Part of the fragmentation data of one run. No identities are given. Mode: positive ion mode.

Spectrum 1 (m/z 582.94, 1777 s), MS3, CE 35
573.652 | 999 / 571.193 | 473 / 549.923 | 469 / 544.282 | 230 / 545.336 | 222 / 520.538 | 211 / 567.860 | 173 / 526.213 | 154 / 540.100 | 152 / 539.098 | 147 / 501.423 | 136 / 519.478 | 131 / 365.451 | 125 / 546.186 | 118 / 557.065 | 109 / 507.093 | 96 / 355.269 | 87 / 547.477 | 83 / 562.080 | 81 / 226.141 | 66 / 496.580 | 58 / 454.245 | 55

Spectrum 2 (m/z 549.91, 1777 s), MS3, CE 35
538.177 | 999 / 540.659 | 672 / 487.599 | 435 / 365.371 | 411 / 534.801 | 284 / 493.313 | 244 / 530.452 | 229 / 497.711 | 215 / 543.771 | 172 / 539.020 | 140 / 450.436 | 119 / 457.063 | 110 / 501.067 | 102 / 351.424 | 92 / 226.169 | 85 / 478.015 | 79 / 481.768 | 79 / 508.226 | 78 / 498.404 | 74 / 437.264 | 67 / 475.034 | 65 / 529.028 | 64

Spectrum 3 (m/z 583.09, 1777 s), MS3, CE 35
571.351 | 999 / 573.704 | 969 / 549.964 | 612 / 526.398 | 506 / 506.765 | 347 / 519.431 | 302 / 545.193 | 297 / 544.071 | 289 / 567.500 | 183 / 572.038 | 172 / 520.609 | 165 / 539.908 | 164 / 561.796 | 160 / 568.381 | 157 / 565.674 | 141 / 454.118 | 132 / 498.815 | 127 / 508.491 | 114 / 465.391 | 104 / 534.321 | 98 / 501.625 | 96 / 226.194 | 84

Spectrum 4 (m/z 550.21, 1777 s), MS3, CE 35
534.578 | 999 / 507.024 | 893 / 540.654 | 727 / 543.863 | 552 / 468.539 | 543 / 520.236 | 519 / 493.119 | 467 / 538.218 | 446 / 456.245 | 402 / 366.355 | 357 / 459.474 | 324 / 450.943 | 278 / 379.976 | 269 / 506.202 | 249 / 444.687 | 242 / 475.207 | 209 / 455.247 | 157 / 521.559 | 141 / 338.483 | 123 / 365.220 | 117 / 492.465 | 113 / 343.949 | 109

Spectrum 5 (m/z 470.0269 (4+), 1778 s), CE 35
582.929 | 999 / 549.932 | 585 / 437.444 | 255 / 412.691 | 88 / 430.430 | 82 / 506.928 | 35 / 583.771 | 23

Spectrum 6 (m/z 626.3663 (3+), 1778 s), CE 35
583.102 | 999 / 550.144 | 209 / 647.229 | 117 / 824.824 | 81 / 577.243 | 78 / 824.120 | 77 / 573.713 | 59 / 759.786 | 39 / 614.651 | 37 / 873.684 | 29 / 680.224 | 28 / 585.519 | 27 / 648.163 | 23 / 874.318 | 21

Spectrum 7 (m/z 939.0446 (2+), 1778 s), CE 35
873.868 | 999 / 1292.845 | 490 / 824.360 | 407 / 864.977 | 359 / 1293.917 | 355 / 921.701 | 315 / 1495.900 | 283 / 1623.940 | 259 / 857.611 | 246 / 585.394 | 226 / 1496.871 | 224 / 1020.577 | 200 / 930.164 | 177 / 930.882 | 153 / 1624.953 | 148 / 815.430 | 143 / 364.306 | 142 / 1358.953 | 140 / 1122.715 | 137 / 883.405 | 118 / 1021.634 | 113 / 859.938 | 111

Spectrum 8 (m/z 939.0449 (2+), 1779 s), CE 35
873.801 | 999 / 1292.828 | 635 / 864.878 | 395 / 1495.973 | 345 / 824.237 | 340 / 857.682 | 306 / 921.596 | 280 / 1623.910 | 231 / 1020.550 | 227 / 585.413 | 207 / 930.381 | 191 / 1293.909 | 186 / 815.315 | 179 / 1497.028 | 174 / 1358.933 | 158 / 1625.053 | 143 / 364.386 | 140 / 994.769 | 119 / 1122.723 | 113 / 1275.827 | 109 / 729.677 | 108 / 922.296 | 108

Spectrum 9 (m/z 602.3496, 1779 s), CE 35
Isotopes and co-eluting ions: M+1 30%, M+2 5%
585.379 | 999 / 584.397 | 650 / 471.312 | 566 / 453.325 | 531 / 244.057 | 438 / 454.364 | 404 / 375.249 | 392 / 436.264 | 371 / 489.344 | 353 / 357.217 | 248 / 325.260 | 247 / 343.269 | 230 / 474.344 | 219 / 226.088 | 205 / 443.391 | 190 / 566.404 | 175 / 556.397 | 172 / 456.198 | 159 / 426.346 | 155 / 567.406 | 150 / 435.246 | 144 / 342.354 | 134

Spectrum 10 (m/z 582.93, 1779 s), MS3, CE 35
571.270 | 999 / 573.592 | 980 / 549.917 | 552 / 539.787 | 375 / 545.006 | 325 / 526.278 | 265 / 519.432 | 260 / 567.738 | 224 / 365.489 | 132 / 454.245 | 112 / 546.041 | 108 / 507.101 | 95 / 565.672 | 93 / 520.399 | 87 / 540.510 | 75 / 557.652 | 73 / 483.529 | 65 / 534.448 | 58 / 226.041 | 57 / 500.344 | 48 / 382.401 | 48 / 543.811 | 47

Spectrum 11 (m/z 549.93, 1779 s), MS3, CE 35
538.209 | 999 / 540.600 | 422 / 512.054 | 265 / 493.064 | 184 / 506.608 | 132 / 450.671 | 119 / 487.425 | 118 / 534.553 | 115 / 519.524 | 108 / 528.854 | 92 / 497.463 | 80 / 533.596 | 79 / 498.272 | 71 / 474.390 | 70 / 513.019 | 65 / 532.595 | 59 / 530.075 | 55 / 491.956 | 55 / 500.733 | 52 / 535.241 | 48 / 479.941 | 43 / 501.881 | 42

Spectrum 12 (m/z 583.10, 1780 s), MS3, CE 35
571.490 | 999 / 550.007 | 975 / 573.573 | 747 / 567.798 | 390 / 539.935 | 345 / 506.957 | 341 / 519.535 | 275 / 568.682 | 245 / 520.523 | 204 / 545.939 | 193 / 483.913 | 188 / 454.310 | 176 / 574.255 | 167 / 565.776 | 166 / 526.324 | 146 / 365.487 | 130 / 561.924 | 127 / 544.932 | 109 / 355.401 | 106 / 501.484 | 106 / 550.810 | 91 / 547.693 | 89

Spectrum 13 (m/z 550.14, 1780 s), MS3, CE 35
540.531 | 999 / 538.486 | 919 / 539.224 | 231 / 519.529 | 231 / 506.861 | 216 / 511.893 | 213 / 512.556 | 211 / 365.388 | 203 / 505.939 | 180 / 478.782 | 176 / 226.222 | 169 / 355.243 | 164 / 501.577 | 159 / 533.134 | 152 / 535.479 | 143 / 498.170 | 135 / 534.503 | 124 / 529.637 | 116 / 231.319 | 110 / 351.285 | 106 / 487.726 | 102 / 195.124 | 89

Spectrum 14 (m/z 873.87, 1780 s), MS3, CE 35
856.280 | 999 / 864.736 | 749 / 856.996 | 335 / 859.418 | 268 / 788.342 | 247 / 715.993 | 235 / 809.504 | 192 / 640.802 | 162 / 519.576 | 161 / 364.244 | 155 / 810.227 | 128 / 721.642 | 120 / 704.840 | 118 / 752.211 | 109 / 662.341 | 106 / 600.601 | 100 / 696.029 | 95 / 846.936 | 91 / 851.101 | 91 / 865.820 | 89 / 729.737 | 88 / 753.019 | 84

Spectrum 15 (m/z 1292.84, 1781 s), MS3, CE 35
1275.814 | 999 / 1274.771 | 343 / 1264.628 | 333 / 1248.796 | 235 / 1257.886 | 180 / 1163.867 | 168 / 1231.724 | 125 / 1136.733 | 119 / 1265.303 | 91 / 1248.071 | 83 / 1256.716 | 64 / 1037.215 | 63 / 893.792 | 54 / 938.639 | 40 / 564.599 | 34 / 968.736 | 31 / 1205.728 | 29 / 677.604 | 29 / 774.628 | 29 / 1179.751 | 29 / 1246.936 | 29 / 1250.676 | 27

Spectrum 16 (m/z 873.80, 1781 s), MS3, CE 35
864.818 | 999 / 855.642 | 649 / 856.467 | 456 / 752.184 | 246 / 729.676 | 245 / 364.406 | 210 / 526.869 | 191 / 796.100 | 190 / 817.644 | 173 / 299.190 | 169 / 842.785 | 166 / 760.988 | 148 / 774.405 | 147 / 695.875 | 132 / 844.645 | 117 / 859.465 | 114 / 835.624 | 110 / 638.197 | 104 / 857.234 | 102 / 827.066 | 101 / 725.006 | 101 / 789.306 | 98

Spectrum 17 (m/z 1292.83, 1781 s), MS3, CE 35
1275.883 | 999 / 1274.860 | 595 / 1163.758 | 260 / 1248.982 | 250 / 1264.807 | 244 / 1231.800 | 148 / 1136.896 | 132 / 1257.924 | 104 / 1248.095 | 95 / 529.799 | 63 / 1233.190 | 58 / 1233.967 | 45 / 1178.831 | 39 / 774.864 | 30 / 926.833 | 26 / 604.579 | 25 / 1120.875 | 24 / 993.735 | 23 / 1023.567 | 23

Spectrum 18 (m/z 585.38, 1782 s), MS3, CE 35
568.365 | 999 / 472.366 | 476 / 454.329 | 400 / 567.419 | 389 / 566.519 | 383 / 453.155 | 286 / 484.317 | 245 / 324.015 | 232 / 411.272 | 183 / 550.461 | 173 / 539.542 | 151 / 436.316 | 111 / 456.466 | 102 / 357.300 | 92 / 522.587 | 90 / 375.257 | 78 / 439.232 | 71 / 325.633 | 69 / 556.368 | 67 / 244.077 | 51 / 466.277 | 51 / 341.257 | 50

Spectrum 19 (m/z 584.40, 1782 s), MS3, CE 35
566.351 | 999 / 567.338 | 990 / 568.408 | 374 / 339.197 | 293 / 357.128 | 236 / 556.424 | 221 / 341.359 | 196 / 472.516 | 196 / 324.178 | 186 / 550.395 | 137 / 439.299 | 130 / 435.485 | 107 / 456.280 | 105 / 539.216 | 103 / 340.191 | 102 / 436.273 | 94 / 455.266 | 94 / 425.141 | 92 / 453.311 | 91 / 408.554 | 87 / 391.156 | 71 / 523.407 | 60

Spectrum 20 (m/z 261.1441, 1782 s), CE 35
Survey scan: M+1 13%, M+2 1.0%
243.065 | 999

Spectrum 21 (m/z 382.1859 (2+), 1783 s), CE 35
373.241 | 999 / 406.332 | 301 / 340.020 | 227 / 596.358 | 148 / 364.402 | 130 / 278.182 | 73 / 389.196 | 73 / 326.119 | 72 / 312.082 | 57 / 373.950 | 44 / 468.304 | 31 / 149.991 | 21

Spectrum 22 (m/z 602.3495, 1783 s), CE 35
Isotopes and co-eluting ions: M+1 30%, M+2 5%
585.390 | 999 / 471.320 | 838 / 584.434 | 759 / 453.293 | 568 / 454.312 | 539 / 244.129 | 529 / 375.153 | 450 / 489.414 | 413 / 436.401 | 332 / 343.181 | 329 / 474.264 | 297 / 567.380 | 271 / 325.207 | 270 / 357.274 | 251 / 243.299 | 212 / 443.402 | 197 / 358.183 | 195 / 226.055 | 192 / 411.301 | 171 / 556.432 | 170 / 426.287 | 168 / 566.405 | 167

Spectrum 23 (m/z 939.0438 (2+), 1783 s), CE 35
874.187 | 999 / 1292.815 | 762 / 873.574 | 611 / 930.331 | 602 / 864.903 | 484 / 1293.860 | 386 / 857.645 | 382 / 1495.923 | 371 / 921.884 | 347 / 585.425 | 331 / 824.709 | 320 / 1020.579 | 296 / 824.043 | 284 / 1497.019 | 254 / 1623.994 | 234 / 364.320 | 203 / 815.642 | 173 / 1358.790 | 173 / 865.774 | 167 / 1122.729 | 157 / 1625.016 | 156 / 454.202 | 135

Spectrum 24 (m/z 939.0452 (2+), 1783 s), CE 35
873.777 | 999 / 1292.884 | 675 / 824.322 | 488 / 864.867 | 468 / 1495.846 | 405 / 921.517 | 304 / 857.662 | 247 / 930.298 | 240 / 1623.901 | 232 / 585.384 | 227 / 1293.912 | 226 / 1358.871 | 222 / 1496.942 | 208 / 1020.727 | 198 / 1122.781 | 163 / 994.658 | 143 / 364.375 | 136 / 815.766 | 124 / 859.802 | 119 / 1625.025 | 115 / 519.583 | 115 / 1148.636 | 112

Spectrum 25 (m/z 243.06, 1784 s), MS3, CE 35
197.044 | 999 / 225.069 | 702 / 131.991 | 117

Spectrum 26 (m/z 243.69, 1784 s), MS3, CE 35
197.045 | 999 / 225.082 | 692 / 131.971 | 125

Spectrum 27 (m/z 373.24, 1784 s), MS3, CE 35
340.073 | 999 / 312.084 | 334 / 278.197 | 300 / 325.991 | 261 / 364.172 | 120 / 150.034 | 63 / 261.192 | 45 / 317.846 | 43 / 260.191 | 42 / 364.829 | 41 / 349.654 | 31 / 355.660 | 21 / 321.266 | 20

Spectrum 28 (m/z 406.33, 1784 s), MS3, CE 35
278.063 | 999 / 260.118 | 913 / 261.195 | 750 / 389.286 | 227 / 240.163 | 178 / 239.233 | 140 / 257.206 | 137 / 222.174 | 93 / 388.267 | 85 / 243.011 | 46 / 371.545 | 45 / 167.151 | 35

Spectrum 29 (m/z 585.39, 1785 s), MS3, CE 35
568.390 | 999 / 567.367 | 881 / 472.171 | 597 / 566.592 | 493 / 484.400 | 477 / 454.276 | 470 / 539.495 | 360 / 411.278 | 288 / 357.424 | 282 / 324.262 | 240 / 439.271 | 209 / 455.714 | 170 / 556.472 | 143 / 453.323 | 140 / 549.741 | 138 / 326.123 | 126 / 468.219 | 109 / 339.413 | 106 / 325.343 | 105 / 426.226 | 102 / 210.111 | 94 / 550.474 | 81

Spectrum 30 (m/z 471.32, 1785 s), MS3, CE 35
453.274 | 999 / 454.379 | 607 / 343.103 | 219 / 425.109 | 168 / 436.364 | 124 / 443.371 | 111 / 324.503 | 104 / 435.425 | 101 / 339.186 | 74 / 326.484 | 71 / 426.065 | 56 / 408.595 | 35 / 337.386 | 34 / 297.015 | 29 / 228.354 | 27 / 338.184 | 25 / 409.387 | 23

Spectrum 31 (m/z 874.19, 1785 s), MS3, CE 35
864.962 | 999 / 855.956 | 483 / 856.746 | 394 / 817.946 | 260 / 842.945 | 220 / 816.568 | 206 / 859.617 | 195 / 824.209 | 194 / 705.564 | 156 / 847.657 | 143 / 818.901 | 133 / 860.381 | 128 / 810.522 | 127 / 550.547 | 127 / 817.171 | 110 / 752.306 | 104 / 788.481 | 99 / 846.957 | 89 / 364.378 | 88 / 458.499 | 85 / 700.672 | 83 / 621.827 | 80

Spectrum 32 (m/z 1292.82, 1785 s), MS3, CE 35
1275.759 | 999 / 1274.788 | 544 / 1264.990 | 193 / 1248.911 | 117 / 1136.776 | 90 / 911.867 | 79 / 1216.068 | 67 / 1231.857 | 64 / 1276.416 | 64 / 1214.764 | 54 / 1163.614 | 51 / 1118.693 | 51 / 1119.549 | 49 / 1179.936 | 31 / 968.784 | 29 / 1257.592 | 27 / 1233.946 | 24 / 1039.900 | 22 / 1251.160 | 20

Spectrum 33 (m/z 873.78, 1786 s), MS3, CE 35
855.983 | 999 / 864.843 | 792 / 856.654 | 402 / 859.588 | 340 / 860.254 | 256 / 729.430 | 220 / 817.278 | 160 / 752.766 | 155 / 847.311 | 150 / 843.281 | 143 / 824.080 | 121 / 808.782 | 119 / 790.777 | 99 / 853.219 | 97 / 696.521 | 97 / 491.372 | 95 / 857.266 | 90 / 825.271 | 84 / 850.735 | 83 / 501.370 | 82 / 759.936 | 72 / 656.220 | 70

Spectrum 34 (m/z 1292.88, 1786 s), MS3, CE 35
1275.840 | 999 / 1274.922 | 666 / 1264.928 | 325 / 1163.839 | 294 / 1231.693 | 142 / 1136.660 | 128 / 1248.046 | 98 / 1257.924 | 96 / 1248.933 | 93 / 1039.808 | 62 / 893.635 | 48 / 1233.910 | 47 / 1264.308 | 47 / 1250.973 | 40 / 1179.959 | 38 / 1215.857 | 33 / 1161.983 | 30 / 911.430 | 30 / 1118.694 | 27 / 1205.143 | 24

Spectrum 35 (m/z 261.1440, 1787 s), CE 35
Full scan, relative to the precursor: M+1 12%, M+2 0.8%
243.116 | 999

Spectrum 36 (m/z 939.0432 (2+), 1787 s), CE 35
873.634 | 999 / 1292.817 | 916 / 874.296 | 771 / 1495.829 | 576 / 930.359 | 519 / 864.942 | 517 / 1293.859 | 477 / 857.599 | 374 / 921.992 | 374 / 824.095 | 370 / 1020.563 | 330 / 1623.988 | 321 / 585.363 | 318 / 824.766 | 290 / 1496.844 | 278 / 364.366 | 263 / 865.699 | 260 / 1358.804 | 241 / 994.719 | 222 / 815.499 | 195 / 1624.819 | 193 / 759.817 | 180

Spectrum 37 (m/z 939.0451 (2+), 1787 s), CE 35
873.800 | 999 / 1292.802 | 608 / 824.325 | 480 / 864.782 | 311 / 1495.827 | 308 / 921.512 | 293 / 1623.960 | 249 / 857.717 | 237 / 815.460 | 222 / 1293.904 | 220 / 1020.607 | 202 / 1358.773 | 173 / 585.331 | 168 / 1624.988 | 155 / 994.726 | 143 / 1496.863 | 141 / 364.293 | 140 / 759.635 | 121 / 930.470 | 120 / 454.380 | 109 / 1122.658 | 108 / 519.394 | 103

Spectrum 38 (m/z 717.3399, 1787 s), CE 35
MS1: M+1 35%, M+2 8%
567.351 | 999 / 585.405 | 872 / 700.316 | 395 / 489.334 | 395 / 568.305 | 385 / 682.302 | 277 / 699.313 | 240 / 472.330 | 189 / 376.239 | 168 / 456.224 | 114 / 357.207 | 91 / 244.120 | 83 / 438.176 | 75 / 664.204 | 71 / 439.232 | 69 / 550.360 | 66 / 540.379 | 64 / 557.296 | 59 / 681.358 | 56 / 455.184 | 52 / 471.522 | 49 / 340.072 | 47

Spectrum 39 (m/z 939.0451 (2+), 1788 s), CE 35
874.342 | 999 / 930.514 | 727 / 1293.844 | 563 / 1292.797 | 479 / 824.782 | 423 / 1496.875 | 361 / 865.018 | 356 / 873.640 | 347 / 921.924 | 314 / 1848.796 | 302 / 1495.901 | 284 / 1020.644 | 283 / 1624.974 | 270 / 865.697 | 244 / 931.254 | 232 / 364.281 | 229 / 585.336 | 226 / 857.547 | 214 / 1497.809 | 200 / 1294.936 | 197 / 858.723 | 197 / 824.054 | 194

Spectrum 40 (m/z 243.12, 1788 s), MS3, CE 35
197.044 | 999 / 224.958 | 702 / 131.948 | 114

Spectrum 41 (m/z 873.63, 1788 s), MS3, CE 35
855.965 | 999 / 864.711 | 822 / 865.347 | 474 / 856.780 | 369 / 364.260 | 229 / 817.143 | 215 / 747.348 | 155 / 860.499 | 152 / 436.074 | 147 / 741.177 | 128 / 859.887 | 127 / 840.681 | 121 / 850.461 | 113 / 667.141 | 104 / 656.530 | 104 / 847.499 | 101 / 760.339 | 101 / 787.197 | 96 / 829.747 | 90 / 788.585 | 87 / 752.384 | 75 / 706.452 | 70

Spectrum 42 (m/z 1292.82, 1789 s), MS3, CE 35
1275.858 | 999 / 1274.840 | 551 / 1264.788 | 393 / 1248.954 | 292 / 1163.767 | 177 / 595.608 | 136 / 1136.914 | 87 / 1231.962 | 66 / 1039.866 | 65 / 928.364 | 62 / 774.693 | 56 / 1021.626 | 55 / 1216.739 | 52 / 547.430 | 48 / 1205.366 | 43 / 1240.166 | 43 / 1233.587 | 41 / 1247.693 | 35 / 1215.992 | 34 / 688.798 | 29 / 400.826 | 29 / 1023.809 | 28

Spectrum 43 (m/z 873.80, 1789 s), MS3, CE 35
864.547 | 999 / 865.333 | 749 / 856.365 | 472 / 855.712 | 370 / 796.041 | 362 / 859.667 | 270 / 844.241 | 163 / 519.319 | 155 / 829.642 | 155 / 768.644 | 117 / 809.891 | 109 / 817.242 | 103 / 788.635 | 96 / 808.981 | 96 / 835.124 | 90 / 857.866 | 87 / 843.218 | 84 / 760.317 | 81 / 578.097 | 78 / 752.756 | 72 / 364.290 | 71 / 756.474 | 67

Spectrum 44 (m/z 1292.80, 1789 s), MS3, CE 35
1275.859 | 999 / 1274.805 | 341 / 1265.046 | 231 / 1249.025 | 161 / 1163.591 | 132 / 1136.821 | 85 / 1232.008 | 85 / 677.377 | 74 / 1248.333 | 61 / 1259.097 | 52 / 1240.801 | 39 / 1122.625 | 30 / 547.547 | 30 / 1179.693 | 30 / 1247.164 | 26 / 1233.499 | 26 / 729.867 | 21

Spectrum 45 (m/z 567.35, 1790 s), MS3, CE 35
357.298 | 999 / 549.362 | 790 / 550.318 | 738 / 438.272 | 680 / 244.093 | 647 / 228.068 | 642 / 226.110 | 553 / 340.099 | 495 / 393.178 | 481 / 324.237 | 361 / 339.288 | 228 / 410.112 | 196 / 322.275 | 158 / 522.378 | 151 / 211.118 | 130 / 454.339 | 129 / 539.239 | 124 / 484.740 | 111 / 521.544 | 110 / 312.428 | 93 / 323.090 | 80 / 209.111 | 75

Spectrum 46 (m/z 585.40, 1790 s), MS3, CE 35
567.375 | 999 / 568.219 | 244 / 550.152 | 123 / 472.319 | 98 / 373.231 | 74 / 244.247 | 69 / 355.284 | 69 / 357.341 | 68 / 438.184 | 54 / 540.264 | 50 / 557.324 | 46 / 456.267 | 44 / 451.201 | 26 / 455.313 | 26 / 468.189 | 24 / 539.289 | 22 / 471.228 | 21

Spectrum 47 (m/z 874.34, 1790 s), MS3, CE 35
864.803 | 999 / 856.570 | 454 / 865.677 | 245 / 855.748 | 225 / 857.523 | 124 / 761.507 | 111 / 859.717 | 106 / 839.410 | 100 / 809.963 | 86 / 796.673 | 74 / 851.812 | 72 / 847.669 | 66 / 738.737 | 56 / 851.126 | 54 / 809.290 | 52 / 660.527 | 51 / 364.453 | 46 / 729.574 | 45 / 682.701 | 44 / 750.755 | 44 / 818.698 | 42 / 731.611 | 41

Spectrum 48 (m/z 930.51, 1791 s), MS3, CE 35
865.172 | 999 / 865.800 | 957 / 856.469 | 516 / 364.348 | 498 / 884.602 | 382 / 880.814 | 337 / 918.721 | 275 / 851.167 | 272 / 913.199 | 263 / 886.824 | 207 / 839.766 | 201 / 815.981 | 194 / 872.303 | 193 / 732.107 | 185 / 586.373 | 177 / 670.565 | 172 / 922.084 | 166 / 711.768 | 165 / 365.039 | 165 / 900.868 | 151 / 892.406 | 145 / 883.240 | 118

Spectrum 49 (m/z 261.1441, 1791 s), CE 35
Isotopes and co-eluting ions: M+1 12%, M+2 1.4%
243.082 | 999

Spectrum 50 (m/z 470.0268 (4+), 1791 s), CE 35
583.103 | 999 / 550.075 | 618 / 437.494 | 264 / 412.835 | 83 / 430.571 | 78 / 506.916 | 21

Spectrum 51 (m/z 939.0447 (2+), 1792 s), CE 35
873.881 | 999 / 930.413 | 781 / 1292.829 | 491 / 824.294 | 425 / 1293.852 | 378 / 1495.904 | 322 / 857.672 | 282 / 874.665 | 280 / 922.330 | 276 / 1496.936 | 260 / 585.406 | 235 / 864.819 | 215 / 865.578 | 207 / 1020.517 | 195 / 1624.995 | 195 / 921.476 | 184 / 1623.965 | 180 / 1021.638 | 177 / 815.448 | 173 / 1294.889 | 142 / 364.392 | 140 / 858.702 | 126

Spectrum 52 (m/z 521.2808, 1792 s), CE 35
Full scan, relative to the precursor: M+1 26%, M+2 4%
261.180 | 999 / 243.158 | 422 / 512.962 | 156 / 197.053 | 78 / 225.205 | 71 / 502.415 | 67 / 488.063 | 64 / 455.326 | 43 / 512.238 | 39 / 456.552 | 31 / 504.492 | 31 / 503.533 | 24 / 471.914 | 22

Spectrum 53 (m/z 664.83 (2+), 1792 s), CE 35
578.072 | 999 / 518.370 | 211 / 569.103 | 184 / 655.937 | 153 / 1085.557 | 101 / 519.476 | 70 / 422.390 | 65 / 656.553 | 54 / 1017.702 | 44 / 509.550 | 44 / 911.686 | 42 / 647.575 | 39 / 244.176 | 34 / 920.601 | 31 / 1086.703 | 31 / 371.320 | 29 / 1067.607 | 28 / 620.895 | 27 / 500.495 | 25 / 634.603 | 22

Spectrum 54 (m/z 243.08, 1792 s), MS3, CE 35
197.058 | 999 / 224.997 | 707 / 132.070 | 147

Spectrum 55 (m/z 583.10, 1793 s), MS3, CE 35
573.709 | 999 / 571.370 | 655 / 550.014 | 609 / 519.522 | 298 / 526.248 | 218 / 365.654 | 196 / 544.941 | 180 / 539.447 | 156 / 567.574 | 132 / 550.840 | 121 / 568.405 | 119 / 506.994 | 119 / 540.286 | 116 / 465.024 | 110 / 544.066 | 109 / 565.496 | 100 / 533.702 | 88 / 529.830 | 85 / 545.883 | 79 / 477.841 | 76 / 484.088 | 71 / 520.859 | 70

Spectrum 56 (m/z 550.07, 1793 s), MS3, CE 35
538.258 | 999 / 540.652 | 551 / 506.923 | 329 / 487.391 | 282 / 535.065 | 277 / 437.198 | 268 / 529.326 | 184 / 497.932 | 155 / 506.032 | 140 / 543.870 | 137 / 444.673 | 131 / 495.314 | 118 / 519.499 | 102 / 493.051 | 79 / 500.267 | 77 / 474.068 | 69 / 515.337 | 68 / 437.954 | 62 / 542.844 | 62 / 254.258 | 60 / 501.308 | 59 / 512.703 | 59

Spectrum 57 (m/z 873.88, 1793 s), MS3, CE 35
855.913 | 999 / 864.803 | 808 / 856.626 | 338 / 860.028 | 282 / 843.716 | 281 / 865.781 | 218 / 850.999 | 218 / 789.281 | 190 / 809.713 | 189 / 796.480 | 161 / 752.792 | 160 / 742.448 | 155 / 786.155 | 124 / 788.475 | 112 / 756.920 | 102 / 745.090 | 101 / 254.251 | 92 / 857.233 | 89 / 672.275 | 83 / 748.305 | 82 / 688.206 | 81 / 835.394 | 79

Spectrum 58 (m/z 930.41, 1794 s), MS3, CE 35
815.611 | 999 / 364.449 | 817 / 865.159 | 514 / 913.184 | 436 / 856.934 | 376 / 679.066 | 237 / 839.744 | 230 / 454.430 | 229 / 835.742 | 211 / 907.820 | 201 / 502.474 | 181 / 501.463 | 163 / 806.953 | 158 / 874.349 | 114 / 762.419 | 97 / 916.669 | 90 / 535.289 | 90 / 921.764 | 86 / 474.413 | 84 / 292.407 | 82 / 744.109 | 75 / 855.843 | 70

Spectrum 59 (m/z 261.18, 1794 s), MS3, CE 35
243.143 | 999

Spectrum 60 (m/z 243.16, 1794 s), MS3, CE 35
197.119 | 999 / 224.953 | 587 / 132.206 | 126 / 198.294 | 56

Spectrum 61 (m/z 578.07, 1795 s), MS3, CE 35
569.045 | 999 / 509.568 | 249 / 505.014 | 75 / 244.051 | 71 / 561.086 | 38 / 235.065 | 26 / 575.837 | 22

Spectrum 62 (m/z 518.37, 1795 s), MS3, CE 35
500.352 | 999 / 433.241 | 485 / 258.295 | 181 / 276.220 | 138 / 482.464 | 97 / 240.362 | 87 / 243.289 | 80 / 501.690 | 76 / 371.369 | 46 / 387.438 | 46 / 241.336 | 38 / 286.255 | 37 / 253.225 | 36 / 229.290 | 35 / 483.349 | 34 / 215.205 | 33 / 369.366 | 33 / 222.168 | 31 / 275.386 | 30 / 267.933 | 29 / 226.456 | 25 / 225.249 | 25

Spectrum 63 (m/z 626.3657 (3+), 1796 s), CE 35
583.044 | 999 / 550.074 | 201 / 647.249 | 133 / 824.356 | 109 / 577.260 | 95 / 573.724 | 69 / 759.819 | 41 / 585.375 | 36 / 615.093 | 35 / 873.749 | 30 / 825.178 | 24 / 874.631 | 22 / 519.477 | 20

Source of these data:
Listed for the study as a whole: food metagenome, blank sample
MS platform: LTQ-FT (Thermo Fisher Scientific)
Sample: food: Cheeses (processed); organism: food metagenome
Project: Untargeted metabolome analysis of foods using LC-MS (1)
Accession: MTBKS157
